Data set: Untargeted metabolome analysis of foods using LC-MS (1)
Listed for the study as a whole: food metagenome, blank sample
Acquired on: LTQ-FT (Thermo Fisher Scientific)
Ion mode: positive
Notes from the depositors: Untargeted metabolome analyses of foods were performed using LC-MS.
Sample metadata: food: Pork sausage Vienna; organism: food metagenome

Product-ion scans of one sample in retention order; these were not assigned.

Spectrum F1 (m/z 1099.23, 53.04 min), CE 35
476.332 40
485.032 26
526.748 27
894.678 65
932.478 27
1061.046 27
1062.368 36
1068.702 100
1079.936 70
1081.707 32

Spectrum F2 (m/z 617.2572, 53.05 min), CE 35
316.053 8
500.594 8
515.844 15
548.533 10
557.498 17
581.246 17
585.830 19
586.821 15
598.428 10
599.355 100

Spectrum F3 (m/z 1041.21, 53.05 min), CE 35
648.790 33
768.504 6
786.765 100
850.749 19
927.388 32
929.893 37
992.904 46
1020.241 54
1022.823 93
1023.657 68

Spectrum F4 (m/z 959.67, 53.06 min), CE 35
418.441 24
791.263 17
841.679 66
846.479 21
869.302 20
895.504 17
922.827 20
934.321 100
935.726 43
941.917 32

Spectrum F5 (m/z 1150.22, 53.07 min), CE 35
1024.564 28
1039.315 38
1049.364 55
1053.224 30
1073.603 80
1097.342 30
1106.340 100
1107.110 39
1112.282 41
1135.085 27

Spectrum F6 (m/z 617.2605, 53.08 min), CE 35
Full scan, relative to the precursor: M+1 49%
545.168 6
569.313 6
575.652 6
581.030 23
586.191 7
587.176 15
588.093 6
589.986 6
598.652 12
599.379 100

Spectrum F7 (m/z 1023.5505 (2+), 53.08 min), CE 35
1893.130 100
1913.964 27
1923.551 3
1927.648 4
1946.849 4
1965.228 9
1980.124 3
1980.985 4
1995.564 15
1998.637 16

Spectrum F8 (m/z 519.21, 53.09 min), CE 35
283.906 31
296.110 19
333.338 22
406.102 30
439.251 22
441.423 69
484.307 20
488.356 21
497.126 34
501.281 100

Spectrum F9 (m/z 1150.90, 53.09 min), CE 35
680.214 69
879.430 60
881.271 59
906.841 63
1024.830 92
1031.665 54
1056.595 61
1058.317 53
1073.640 100
1101.209 92

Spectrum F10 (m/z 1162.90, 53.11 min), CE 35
655.172 21
690.572 10
1070.647 33
1094.733 18
1107.880 12
1127.082 56
1129.874 100
1135.215 36
1135.955 77
1137.328 65

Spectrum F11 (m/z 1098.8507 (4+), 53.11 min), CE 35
1871.154 61
1884.274 71
1940.487 44
1947.359 40
1956.609 37
1961.317 100
1972.801 49
1976.101 74
1983.224 42
1987.369 39

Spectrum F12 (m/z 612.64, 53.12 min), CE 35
401.088 35
487.452 44
548.410 55
551.095 61
576.071 100
580.729 42
585.502 45
586.502 34
594.156 38
595.461 100

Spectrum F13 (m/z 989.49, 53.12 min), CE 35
404.111 25
624.142 30
658.957 33
675.830 52
836.535 17
863.209 19
904.515 32
949.771 58
975.210 100
977.995 69

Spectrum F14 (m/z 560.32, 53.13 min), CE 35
254.840 41
406.397 40
409.469 38
422.856 37
447.134 87
528.352 32
529.441 100
532.019 29
542.221 75
551.197 50

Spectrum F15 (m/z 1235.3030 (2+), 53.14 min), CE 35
1276.556 13
1871.684 50
1878.260 20
1917.990 10
1923.225 12
1978.420 100
1981.420 26
1982.342 8
1986.006 84
1991.554 21

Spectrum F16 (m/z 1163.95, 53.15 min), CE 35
887.665 100
1106.991 21
1110.555 72
1141.526 31
1145.344 11

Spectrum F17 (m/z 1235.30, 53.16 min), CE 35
369.142 42
745.561 81
845.291 20
1199.213 21
1216.642 100

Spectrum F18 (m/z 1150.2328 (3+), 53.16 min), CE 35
986.865 24
1054.182 21
1106.871 22
1479.790 25
1799.073 100
1917.415 72
1933.255 24
1959.045 33
1962.848 57
1981.094 71

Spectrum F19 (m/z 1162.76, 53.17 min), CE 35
727.922 9
990.581 13
1086.007 23
1089.196 23
1142.903 100

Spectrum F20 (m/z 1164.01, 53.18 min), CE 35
329.191 91
440.214 100
557.540 39
768.716 61
971.330 24
1056.201 57
1076.283 53
1119.442 100
1129.103 32
1146.955 28

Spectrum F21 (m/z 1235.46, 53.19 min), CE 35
485.946 20
740.548 28
958.721 16
981.657 50
1080.803 21
1102.803 100
1104.724 24
1134.683 28
1143.761 37
1217.790 24

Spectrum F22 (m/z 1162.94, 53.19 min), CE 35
728.182 21
775.068 21
825.064 20
930.587 36
1074.816 11
1110.011 36
1116.954 35
1124.952 100
1142.662 98
1148.178 24

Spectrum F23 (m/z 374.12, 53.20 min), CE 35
310.984 1
333.181 100
350.108 2
350.892 14
356.344 1

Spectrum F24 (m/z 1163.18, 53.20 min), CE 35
782.843 69
904.104 31
910.411 64
950.474 57
957.706 36
970.491 22
1040.476 69
1087.118 100
1125.134 78
1144.774 50

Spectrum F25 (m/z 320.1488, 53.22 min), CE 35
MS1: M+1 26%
170.072 4
302.147 100

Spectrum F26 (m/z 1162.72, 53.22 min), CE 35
994.949 100

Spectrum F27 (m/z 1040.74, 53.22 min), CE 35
500.748 33
731.334 89
733.350 26
875.723 21
893.750 67
995.881 96
1031.261 100

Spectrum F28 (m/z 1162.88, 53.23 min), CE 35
318.780 16
740.512 11
900.777 40
1015.531 5
1103.519 11
1106.740 15
1110.700 17
1111.869 100
1139.531 47
1144.213 35

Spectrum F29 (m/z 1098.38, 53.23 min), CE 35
467.129 40
477.383 14
894.543 17
930.661 39
969.281 42
970.534 43
1068.749 34
1074.243 100
1080.604 36
1098.373 14

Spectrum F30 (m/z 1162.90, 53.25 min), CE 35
370.717 18
409.221 10
418.366 59
681.015 16
883.711 19
935.131 22
940.951 100
1054.371 68
1064.270 14
1106.320 69

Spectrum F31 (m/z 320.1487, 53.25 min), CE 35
170.109 5
302.127 100

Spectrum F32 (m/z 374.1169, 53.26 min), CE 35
311.204 2
333.076 100
343.154 1
350.742 16

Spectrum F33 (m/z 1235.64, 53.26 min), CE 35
637.228 20
756.738 14
824.259 100
908.415 22
909.693 24
992.277 16
1040.414 19
1132.114 24
1165.089 19
1232.315 16

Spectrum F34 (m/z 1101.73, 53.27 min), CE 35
374.041 91
530.540 84
823.332 100
827.168 70
898.952 24

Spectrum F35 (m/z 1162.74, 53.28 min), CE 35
443.426 32
1100.585 100

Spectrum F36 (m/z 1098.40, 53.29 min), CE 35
470.416 35
565.495 21
738.785 47
888.436 45
924.418 23
926.187 63
983.853 39
1049.003 85
1079.315 100
1080.104 36

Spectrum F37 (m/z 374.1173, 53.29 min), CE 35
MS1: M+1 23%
333.070 100
350.347 7
350.971 13
354.961 2
356.179 1
365.186 1

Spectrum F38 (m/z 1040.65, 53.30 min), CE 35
329.124 12
493.926 10
564.534 46
705.445 32
910.047 26
940.065 100
972.875 12
1016.275 44
1025.422 11
1032.507 29

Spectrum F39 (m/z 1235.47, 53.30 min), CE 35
360.015 26
569.526 20
574.397 70
661.579 9
1090.023 59
1114.556 100
1169.491 26
1217.007 18

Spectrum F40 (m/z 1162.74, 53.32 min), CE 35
468.347 5
526.147 8
1040.499 100
1144.842 12
1148.927 35

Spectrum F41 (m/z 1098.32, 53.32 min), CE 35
404.278 5
846.727 12
956.269 7
959.914 27
1036.203 100
1051.555 4
1060.398 41
1071.128 6

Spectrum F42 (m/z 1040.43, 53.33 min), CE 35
444.536 30
526.143 20
555.345 26
774.479 12
857.365 11
877.670 11
984.991 32
1004.381 100
1007.206 8
1022.819 14

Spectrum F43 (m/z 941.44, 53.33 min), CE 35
738.272 36
771.479 34
797.158 40
808.880 44
821.127 43
840.777 73
865.260 62
894.657 32
923.428 35
925.142 100

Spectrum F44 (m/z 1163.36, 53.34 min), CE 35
318.814 15
410.482 15
485.232 100
490.415 12
722.628 17
819.786 20
957.541 17
959.270 14
990.605 13
1125.632 32

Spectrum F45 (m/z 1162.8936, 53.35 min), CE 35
488.071 11
490.284 13
1073.975 100
1107.949 11
1135.248 70

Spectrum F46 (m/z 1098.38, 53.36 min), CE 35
458.910 7
604.020 8
669.305 26
794.452 56
1007.878 76
1032.781 50
1073.385 78
1079.528 100
1081.768 50

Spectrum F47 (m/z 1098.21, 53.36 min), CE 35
735.608 9
758.243 26
849.533 16
878.128 100
1000.206 71
1048.563 43

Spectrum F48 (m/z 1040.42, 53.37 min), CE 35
581.780 36
679.893 71
878.548 100
891.563 96
944.512 26
1024.516 48

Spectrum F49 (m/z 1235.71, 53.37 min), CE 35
342.725 3
542.162 4
754.657 17
797.761 9
1026.139 5
1028.627 11
1194.852 11
1202.511 100
1209.783 76
1219.053 3

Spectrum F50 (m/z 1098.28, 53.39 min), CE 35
587.706 23
774.389 15
974.486 40
1041.493 100
1062.559 27
1078.133 19
1079.410 54

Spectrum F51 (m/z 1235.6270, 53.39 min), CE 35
528.161 15
866.865 4
869.180 63
958.370 25
983.375 71
1023.652 20
1057.934 100
1190.528 8
1216.830 67

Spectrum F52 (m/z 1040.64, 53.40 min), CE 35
285.954 12
672.610 6
726.003 100
823.551 54
911.934 30
994.951 61

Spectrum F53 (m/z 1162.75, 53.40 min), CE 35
368.870 10
546.315 35
600.507 9
815.164 2
939.273 37
986.004 19
994.741 14
1038.978 100
1043.527 52

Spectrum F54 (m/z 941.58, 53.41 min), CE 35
579.446 60
701.090 42
737.600 73
815.449 100
847.625 70
869.272 36
908.156 84
911.216 55
919.107 53
923.583 53

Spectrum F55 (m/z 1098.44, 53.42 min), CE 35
664.642 18
941.681 76
1022.967 28
1043.371 71
1052.794 38
1060.041 29
1060.754 24
1075.008 16
1076.182 39
1080.891 100

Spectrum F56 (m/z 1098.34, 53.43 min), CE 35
411.505 23
635.394 14
649.818 5
652.510 21
941.297 100
974.100 25
1065.605 40
1070.416 3
1080.217 5
1080.852 20

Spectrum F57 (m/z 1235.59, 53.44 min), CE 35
613.424 100
776.339 26
795.666 16
978.246 43
1024.485 39
1190.452 25
1217.266 85

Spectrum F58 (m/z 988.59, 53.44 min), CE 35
665.190 46
798.029 25
818.667 37
891.791 26
920.912 43
938.542 24
939.328 69
968.863 100
970.419 39
971.506 24

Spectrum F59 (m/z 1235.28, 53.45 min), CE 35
368.165 100
693.523 83
904.444 41
949.670 65
1217.814 57

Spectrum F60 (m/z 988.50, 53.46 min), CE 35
509.383 24
521.102 20
585.882 27
799.980 21
820.704 100
881.837 65
896.888 23
906.007 53
948.635 31
949.563 21
